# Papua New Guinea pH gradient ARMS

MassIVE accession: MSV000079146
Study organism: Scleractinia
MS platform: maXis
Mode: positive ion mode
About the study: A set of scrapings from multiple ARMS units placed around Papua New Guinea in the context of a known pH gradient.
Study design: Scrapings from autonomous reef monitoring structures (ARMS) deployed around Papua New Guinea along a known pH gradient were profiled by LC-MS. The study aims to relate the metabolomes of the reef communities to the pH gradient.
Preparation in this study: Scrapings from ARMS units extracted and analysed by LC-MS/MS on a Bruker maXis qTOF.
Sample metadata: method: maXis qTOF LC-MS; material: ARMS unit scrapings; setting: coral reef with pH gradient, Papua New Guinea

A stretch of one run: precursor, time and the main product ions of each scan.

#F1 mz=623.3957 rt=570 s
#mass  height
130.158  432
143.112  440
158.963  575
160.967  543
161.103  504
184.140  520
195.112  440
197.972  448
200.953  999
216.930  935
217.924  448
253.182  416
340.365  456
352.287  416
352.881  752
434.895  448
472.906  440
533.365  424

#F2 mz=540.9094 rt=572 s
#mass  height
107.964  129
118.972  145
142.935  118
158.963  137
174.950  155
200.950  999
202.949  123
226.947  273
268.295  241
270.275  171
282.282  131
294.223  155
342.117  171
351.166  134
378.910  131
433.297  147
441.309  129
492.561  158

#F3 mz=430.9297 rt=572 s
#mass  height
90.978  141
118.905  124
120.911  92
121.101  147
149.051  111
158.965  999
161.015  113
176.979  105
188.115  115
221.159  117
226.953  286
229.102  90
231.033  100
233.031  109
245.056  122
280.881  141
429.283  96
429.321  83

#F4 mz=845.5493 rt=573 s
#mass  height
158.963  236
174.946  299
226.956  999
230.199  228
307.180  196
309.980  228
359.259  285
362.935  201
393.305  370
431.918  241
456.411  236
514.906  192
540.881  201
643.079  214
774.527  196
776.589  201
843.528  281
843.641  232

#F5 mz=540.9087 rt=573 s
#mass  height
135.004  99
158.963  81
197.975  120
200.954  999
209.147  101
224.087  87
226.951  166
242.000  122
252.916  103
261.145  85
268.992  101
283.171  108
446.886  83
475.076  105
537.568  97
537.630  93
538.586  93
539.364  184

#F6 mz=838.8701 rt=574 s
#mass  height
140.139  97
158.966  88
200.953  91
226.952  671
282.045  84
294.938  152
347.306  89
362.930  698
364.935  83
399.066  99
415.242  79
430.914  999
485.296  92
485.336  88
498.321  76
498.897  229
541.087  84
566.801  81

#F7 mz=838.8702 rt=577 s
#mass  height
158.964  279
173.083  158
205.161  161
226.952  565
294.938  374
295.949  138
362.450  153
362.924  690
430.919  999
464.910  198
498.904  447
563.859  166
567.874  156
689.495  141
770.588  181
771.499  419
772.508  429
772.609  193

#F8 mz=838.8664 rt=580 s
#mass  height
158.963  133
200.957  170
226.947  441
268.958  163
270.979  141
294.933  158
362.924  626
430.914  999
466.536  232
469.546  133
498.905  395
499.927  165
634.886  143
771.513  414
773.512  178
818.543  153
836.570  138
836.641  143

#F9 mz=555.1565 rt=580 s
#mass  height
113.019  286
123.024  146
167.067  142
168.080  120
195.097  146
209.113  694
216.924  197
224.139  999
226.948  192
240.123  127
242.156  146
243.106  127
258.071  139
267.276  159
277.103  135
311.295  137
336.921  122
366.906  149

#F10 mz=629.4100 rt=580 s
#mass  height
129.989  476
158.961  570
176.068  495
200.949  429
216.919  523
226.949  999
240.968  448
301.208  467
327.198  486
357.280  822
368.245  458
391.040  448
421.918  439
474.289  504
518.265  971
585.377  429
586.235  542
627.401  878

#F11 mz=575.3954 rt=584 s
#mass  height
158.961  62
164.921  63
179.141  77
183.122  61
226.951  89
227.108  140
242.930  62
334.255  71
336.946  69
349.275  172
371.258  999
372.254  179
373.270  61
384.287  67
428.360  63
465.226  89
487.415  70
548.793  64

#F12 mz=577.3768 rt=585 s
#mass  height
151.132  115
158.965  186
174.935  131
200.959  209
226.947  202
228.953  113
243.942  134
252.269  121
272.925  125
277.166  119
319.141  144
349.270  252
371.195  115
371.256  999
372.260  286
383.360  144
465.223  319
466.228  181

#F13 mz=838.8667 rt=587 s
#mass  height
150.162  128
158.966  253
174.942  185
184.068  160
226.952  905
227.990  132
294.936  326
362.927  686
381.197  130
430.917  999
431.927  146
436.248  157
498.903  440
500.936  135
566.902  139
634.810  128
727.165  130
771.523  255

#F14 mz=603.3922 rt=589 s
#mass  height
95.088  226
142.937  234
158.964  428
200.953  230
226.951  955
265.961  380
294.860  238
294.932  246
303.071  262
336.920  254
362.917  349
369.141  234
374.248  238
399.239  238
441.257  230
491.245  543
492.293  242
535.334  999

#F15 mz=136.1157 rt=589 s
#mass  height
91.049  55
93.070  71
94.074  50
96.081  66
105.054  64
105.068  68
106.063  248
115.057  72
116.058  86
117.055  69
118.060  73
119.075  69
120.080  500
121.086  999
121.114  69
122.093  252
134.094  253
136.113  202

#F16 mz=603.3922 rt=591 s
#mass  height
95.085  102
129.989  90
157.100  100
158.962  177
173.085  115
173.127  115
197.975  92
226.952  999
265.962  209
305.275  92
336.934  104
362.977  96
391.219  96
451.352  107
536.339  92
537.304  92
588.566  96
600.562  102

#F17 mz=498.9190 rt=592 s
#mass  height
90.976  119
158.962  999
159.964  47
176.968  46
177.976  48
226.949  662
230.919  49
252.878  58
254.266  52
259.084  58
383.303  47
457.349  48
458.342  51
459.058  62
466.791  66
496.258  63
496.540  57
497.380  46

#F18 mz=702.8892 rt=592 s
#mass  height
135.125  42
140.150  43
157.100  44
158.961  148
158.996  41
209.113  40
209.839  48
226.950  999
227.951  43
228.954  63
294.937  123
362.924  390
430.917  113
453.273  40
498.896  41

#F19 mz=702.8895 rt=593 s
#mass  height
158.964  108
188.036  58
199.144  47
200.941  55
226.951  999
227.949  128
294.937  145
296.170  45
320.866  46
362.930  228
430.918  76
435.888  59
466.540  66
498.895  52
500.238  46
632.601  53
635.543  46
700.490  48

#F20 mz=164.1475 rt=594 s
#mass  height
94.064  80
107.070  89
108.082  112
120.080  93
121.088  115
134.096  507
135.102  999
135.130  89
135.950  49
136.101  80
146.094  80
147.102  83
148.110  283
149.117  147
149.139  61
162.128  58

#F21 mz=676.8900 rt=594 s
#mass  height
150.076  216
158.960  302
174.951  188
200.949  786
203.067  220
226.947  465
249.116  200
265.963  197
310.910  181
326.139  220
336.922  999
359.262  210
362.928  398
404.913  325
466.516  188
514.883  181
612.417  191
631.176  194

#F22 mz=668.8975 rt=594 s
#mass  height
131.164  158
158.965  158
200.946  145
226.949  999
294.962  168
324.853  168
362.925  440
379.913  135
385.199  140
394.908  163
430.920  277
431.917  216
488.327  168
498.897  188
531.065  145
602.499  168
665.628  165
666.625  140

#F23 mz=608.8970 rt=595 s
#mass  height
129.986  160
174.952  155
200.951  994
226.949  475
239.968  142
264.258  142
265.963  144
315.217  142
336.927  999
362.938  144
378.895  184
397.754  168
404.917  337
472.890  254
472.934  182
569.452  230
589.577  142
606.906  147

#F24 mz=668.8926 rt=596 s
#mass  height
158.967  162
226.949  999
294.934  191
311.925  191
333.095  181
336.929  191
356.173  175
362.921  389
430.923  425
469.924  165
498.906  313
500.912  201
531.930  162
532.316  165
540.905  175
567.429  204
571.305  158
607.043  178

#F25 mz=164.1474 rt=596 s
#mass  height
106.068  118
115.054  113
117.054  79
120.080  106
121.093  74
134.096  639
135.103  999
136.115  102
138.092  77
138.829  57
147.102  52
148.112  290
149.117  231
162.127  54

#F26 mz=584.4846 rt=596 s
#mass  height
107.967  303
120.083  303
134.096  345
150.128  387
158.964  613
159.112  297
179.107  333
187.154  345
200.951  868
224.137  583
226.948  999
242.932  500
243.939  916
255.103  303
324.174  339
336.950  303
362.921  309
536.476  339

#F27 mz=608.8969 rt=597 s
#mass  height
132.988  64
135.001  96
145.103  75
158.959  62
200.951  999
226.953  197
227.957  73
240.965  62
242.924  75
292.239  81
320.861  64
336.931  178
342.404  63
379.935  75
404.915  64
420.848  71
430.910  89
515.914  81

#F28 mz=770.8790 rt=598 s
#mass  height
158.967  151
185.071  59
226.951  999
227.956  118
228.952  85
265.963  59
294.937  205
295.952  52
308.340  56
362.930  472
363.932  68
393.290  51
430.916  368
431.915  62
437.180  51
498.901  115
641.838  62
768.592  66

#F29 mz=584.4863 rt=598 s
#mass  height
92.055  375
107.966  360
121.104  370
157.105  302
158.963  877
174.935  400
195.016  263
200.946  268
226.954  999
232.128  268
242.925  370
243.941  443
294.943  258
311.300  297
320.857  292
362.935  424
444.357  307
453.122  263

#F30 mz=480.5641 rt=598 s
#mass  height
109.117  854
189.143  593
191.103  680
191.180  854
200.947  695
225.105  999
226.954  897
228.275  767
252.876  811
257.294  680
258.918  680
268.295  666
282.178  680
288.194  724
312.087  564
425.260  767
439.350  579
478.301  941

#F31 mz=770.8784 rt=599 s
#mass  height
158.964  382
226.907  79
226.951  730
227.951  84
228.950  78
294.938  185
295.941  81
362.927  999
364.877  99
430.845  88
430.917  481
430.981  99
498.903  236
566.887  115
634.851  79
635.508  84
655.980  93
706.666  107

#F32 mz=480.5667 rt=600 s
#mass  height
143.095  802
145.099  655
207.128  639
249.115  950
249.961  491
251.130  802
256.306  999
270.311  639
275.047  802
313.200  688
343.124  573
410.304  901
432.292  589
441.314  475
443.323  557
452.349  704
477.519  589
478.542  982

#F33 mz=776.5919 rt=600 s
#mass  height
226.950  431
265.964  168
310.908  154
337.265  192
362.926  157
409.320  203
430.901  181
441.063  152
472.891  160
493.283  190
521.305  149
522.330  206
601.195  157
638.456  206
639.317  162
706.631  317
773.522  999
774.516  877

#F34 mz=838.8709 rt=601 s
#mass  height
158.962  279
173.070  94
226.949  737
243.952  123
294.938  113
336.933  117
362.923  755
407.875  97
430.916  967
431.914  110
475.835  91
498.906  217
566.884  94
703.883  94
773.517  999
774.514  301
775.501  147
836.919  97

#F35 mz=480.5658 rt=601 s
#mass  height
108.011  434
133.084  576
158.963  771
162.938  423
174.124  510
179.000  467
199.153  434
337.201  467
343.134  999
410.311  489
413.287  554
422.183  478
426.697  467
442.307  521
466.560  619
475.297  423
477.530  510
477.991  489

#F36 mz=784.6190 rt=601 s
#mass  height
158.966  999
166.915  370
200.949  655
226.950  850
235.127  389
242.922  415
249.189  428
362.922  805
368.882  435
374.930  545
381.949  409
443.924  357
446.915  474
498.896  363
498.958  435
647.263  506
679.516  370
734.863  409

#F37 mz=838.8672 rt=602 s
#mass  height
171.119  81
226.949  485
294.938  211
299.085  71
362.928  497
401.261  76
430.912  710
443.173  77
493.278  162
498.902  212
515.911  69
634.881  87
706.608  117
772.646  138
773.516  999
774.510  296
775.526  101
795.502  120

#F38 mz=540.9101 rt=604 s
#mass  height
90.977  139
107.087  126
186.146  121
200.951  999
215.173  149
226.952  221
243.944  116
266.973  162
268.937  136
301.215  144
336.930  332
376.290  152
388.946  116
404.921  162
510.294  147
537.464  152
538.588  198
539.410  165

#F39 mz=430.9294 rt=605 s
#mass  height
90.978  126
114.847  86
120.908  77
136.909  57
150.128  57
158.962  999
162.807  58
166.094  52
172.971  71
176.975  57
191.101  54
226.950  523
231.029  58
233.031  75
339.186  57
366.144  61
393.306  126
429.256  64

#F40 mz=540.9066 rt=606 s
#mass  height
109.100  121
133.096  147
135.117  116
146.100  133
173.128  154
197.975  123
200.951  999
201.956  116
202.004  137
226.953  114
228.182  158
235.241  130
242.959  116
268.932  123
304.206  119
306.916  135
336.930  170
537.573  203

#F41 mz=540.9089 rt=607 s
#mass  height
106.947  147
140.137  142
143.085  133
158.962  140
174.937  140
197.979  147
200.952  999
200.979  96
201.959  131
265.967  124
268.935  115
284.299  115
290.209  101
336.925  101
359.246  105
366.906  112
537.630  119
538.590  124

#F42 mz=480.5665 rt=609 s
#mass  height
158.964  663
173.020  557
189.012  642
199.997  600
207.992  589
211.989  515
214.897  494
228.267  579
242.286  642
252.869  505
256.300  999
270.322  621
271.316  663
279.892  505
397.086  579
414.274  473
454.346  621
476.877  557

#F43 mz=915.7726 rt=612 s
#mass  height
158.962  200
226.949  240
265.976  101
352.902  112
419.224  128
430.909  153
447.910  144
454.258  101
469.367  999
470.372  344
471.370  150
472.900  133
488.259  103
488.875  103
615.927  112
635.085  110
650.885  99
784.801  101

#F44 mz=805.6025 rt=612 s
#mass  height
133.102  327
161.132  234
211.150  334
226.951  779
283.213  296
299.207  303
362.924  286
377.239  376
411.278  255
447.905  245
489.473  248
498.892  379
583.413  386
584.411  351
605.401  999
606.402  334
607.413  324
805.601  234

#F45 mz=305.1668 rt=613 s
#mass  height
136.110  379
193.080  324
212.242  999
277.162  509
303.171  583

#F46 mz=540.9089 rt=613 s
#mass  height
64.920  113
129.986  123
132.964  115
132.985  158
158.966  133
159.102  108
175.956  158
183.126  140
197.969  123
200.949  999
201.960  148
226.949  426
265.967  130
269.045  110
291.877  165
317.219  110
336.923  113
538.587  208

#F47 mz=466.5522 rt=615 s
#mass  height
129.982  644
144.090  548
158.961  999
188.064  730
197.967  505
198.017  548
213.057  634
226.951  795
242.278  473
259.087  462
270.316  430
281.138  494
297.220  505
335.176  558
427.346  494
432.376  451
463.234  440
464.425  591

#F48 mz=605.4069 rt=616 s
#mass  height
135.077  125
158.960  205
198.959  141
200.951  999
226.950  313
265.764  129
265.960  358
336.924  166
399.279  156
401.253  184
402.275  127
445.338  131
493.258  784
494.265  182
495.261  129
602.443  176
603.438  188
603.496  141

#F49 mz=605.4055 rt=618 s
#mass  height
150.125  298
158.962  298
179.078  315
197.971  425
200.952  999
211.159  309
226.951  635
227.954  502
235.161  381
264.925  315
265.960  541
310.925  320
316.207  320
336.930  293
353.197  326
399.288  817
402.276  381
493.258  585

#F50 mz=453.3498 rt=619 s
#mass  height
121.031  128
158.964  120
177.119  113
186.979  71
187.035  999
188.038  243
190.149  123
235.043  115
254.806  93
295.137  125
305.142  108
383.085  108
386.282  96
411.319  103
412.344  167
413.270  83
414.266  81
421.348  106

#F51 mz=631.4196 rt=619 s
#mass  height
158.962  133
193.119  56
226.949  999
235.169  44
294.939  113
315.195  54
341.174  42
362.925  74
367.205  58
423.328  44
424.320  50
463.354  58
490.846  50
494.579  52
503.274  44
519.276  106
520.279  45
564.334  50

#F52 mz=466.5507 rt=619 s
#mass  height
107.972  633
129.954  555
129.988  644
144.861  555
158.962  544
175.953  466
189.001  555
200.949  655
226.949  999
242.280  488
252.132  466
257.114  555
277.135  500
294.143  511
410.435  577
422.202  488
431.379  677
464.374  455

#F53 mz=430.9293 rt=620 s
#mass  height
125.060  131
149.096  283
158.962  592
161.096  116
164.113  164
165.090  999
166.090  240
167.094  122
175.112  155
177.088  298
177.123  128
191.102  280
205.119  210
219.132  163
226.948  219
261.180  148
317.249  140
429.382  184

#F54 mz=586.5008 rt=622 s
#mass  height
96.095  329
107.966  262
118.972  345
129.985  335
150.130  340
152.161  251
158.964  481
159.077  262
175.954  319
201.122  256
218.917  267
226.954  999
243.940  293
315.196  335
379.260  251
404.936  282
481.358  314
500.201  288

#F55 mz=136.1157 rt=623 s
#mass  height
60.066  44
85.893  41
91.053  59
93.054  57
94.067  59
104.055  66
106.065  276
107.073  58
110.069  62
116.048  59
117.070  88
119.074  62
120.080  511
121.089  999
122.092  431
134.094  166

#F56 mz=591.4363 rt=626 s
#mass  height
121.094  715
142.942  621
200.952  926
226.961  810
232.150  810
255.135  537
292.240  568
318.986  631
320.869  537
321.871  537
362.930  631
433.299  642
474.441  557
478.442  757
485.339  768
499.352  999
504.900  547
589.428  831

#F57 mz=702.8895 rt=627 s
#mass  height
158.963  188
226.952  999
294.940  304
362.930  216
364.950  43
430.918  115
432.919  47
498.917  66
503.110  47
584.427  42
700.683  53

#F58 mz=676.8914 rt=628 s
#mass  height
150.136  200
158.964  192
164.929  171
200.952  999
226.952  681
265.960  256
268.949  203
290.166  174
291.214  200
336.932  336
379.925  159
404.909  233
429.208  171
430.914  165
494.570  218
514.892  177
544.474  153
618.413  168

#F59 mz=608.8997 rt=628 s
#mass  height
93.074  181
132.986  139
150.126  141
158.970  153
193.118  156
200.952  801
226.954  170
265.909  175
265.967  379
336.928  999
362.931  266
404.918  555
405.923  153
430.913  139
472.911  320
605.463  235
606.427  147
606.472  269

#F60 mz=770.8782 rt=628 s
#mass  height
150.132  105
158.962  113
226.951  999
227.955  116
294.939  328
295.940  63
296.937  98
344.238  65
362.928  557
363.934  211
427.867  64
430.920  382
431.919  67
432.380  67
498.899  294
566.891  100
634.885  93
704.628  87

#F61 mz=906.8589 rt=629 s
#mass  height
158.964  140
226.952  670
227.958  93
294.934  163
362.932  326
363.935  165
430.916  999
494.564  220
495.572  128
498.907  374
499.894  143
566.894  285
567.935  104
591.524  93
623.410  101
692.917  88
704.622  90
904.578  130

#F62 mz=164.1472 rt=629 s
#mass  height
93.072  75
104.049  47
106.064  94
117.074  101
120.079  220
121.093  101
134.096  682
134.159  86
135.103  999
136.106  148
148.109  275
149.119  207
150.125  69
162.127  79

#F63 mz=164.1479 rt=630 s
#mass  height
106.058  40
107.068  66
120.079  180
121.089  79
122.094  75
133.089  78
134.096  493
135.103  999
136.106  163
147.100  72
148.109  318
149.119  142
150.121  51

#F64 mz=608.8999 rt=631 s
#mass  height
157.098  123
158.959  111
158.973  156
164.919  199
200.951  999
217.923  108
226.951  524
228.947  106
235.049  119
265.963  186
270.980  129
305.273  133
310.823  106
336.931  293
341.238  147
357.358  119
382.944  117
605.164  129

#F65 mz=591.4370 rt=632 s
#mass  height
95.083  194
158.968  194
213.110  194
226.944  353
252.269  225
263.128  205
270.874  194
337.275  240
354.272  205
417.295  197
485.338  364
486.410  213
499.361  325
500.359  213
523.255  205
573.489  221
588.549  999
589.550  368

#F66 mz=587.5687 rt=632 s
#mass  height
158.962  319
174.090  314
200.953  314
202.145  266
226.952  999
239.133  335
247.152  361
261.133  319
270.075  314
333.321  276
336.930  473
362.906  287
376.212  324
449.390  298
455.367  324
519.410  266
521.249  292
585.554  356

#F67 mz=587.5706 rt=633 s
#mass  height
121.084  490
121.100  538
123.041  519
158.964  538
162.938  586
175.107  605
200.950  999
202.952  500
205.161  538
216.936  509
221.180  548
226.908  634
226.948  855
242.927  548
274.250  586
342.808  634
404.902  922
519.254  807

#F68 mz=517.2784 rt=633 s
#mass  height
150.127  496
158.961  902
173.143  383
177.960  398
200.946  428
226.948  999
229.953  391
259.001  436
264.931  421
366.165  376
381.292  346
432.393  346
444.239  458
487.239  729
488.214  383
489.247  353
515.362  451
515.542  586

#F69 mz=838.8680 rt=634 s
#mass  height
158.957  132
226.948  603
249.150  97
254.246  90
294.935  352
346.261  105
362.924  467
363.925  138
401.945  89
430.911  999
431.909  167
432.925  109
498.905  273
566.894  138
617.499  89
634.874  125
667.533  100
702.860  105

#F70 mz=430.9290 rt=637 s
#mass  height
90.978  81
117.913  100
145.085  107
148.948  73
158.961  999
159.963  71
162.960  74
177.089  100
226.948  551
230.035  79
233.036  115
235.040  70
250.036  82
304.185  113
311.291  78
326.331  97
393.294  76
429.307  82

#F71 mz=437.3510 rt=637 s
#mass  height
124.909  630
163.074  753
172.044  569
184.894  830
199.099  768
215.161  645
238.117  553
253.871  569
275.156  999
303.145  476
363.118  707
368.978  261
393.274  692
405.348  507
425.264  323
432.817  292
435.300  323

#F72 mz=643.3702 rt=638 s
#mass  height
195.131  106
271.076  77
315.066  163
427.193  999
428.197  318
429.189  156
437.338  253
438.338  97

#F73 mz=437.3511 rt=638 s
#mass  height
116.987  872
124.914  603
135.117  856
171.036  793
172.050  856
180.963  809
184.893  603
235.039  666
297.245  714
321.142  745
373.265  714
377.201  793
391.382  635
394.288  809
395.448  650
396.196  729
399.328  825
417.267  999

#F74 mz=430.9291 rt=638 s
#mass  height
90.978  108
102.870  50
116.906  63
120.905  59
134.920  51
136.904  47
149.103  49
150.963  51
158.963  999
158.987  71
226.951  149
230.044  56
231.034  55
292.209  59
311.299  53
388.340  50
391.177  52
428.314  54
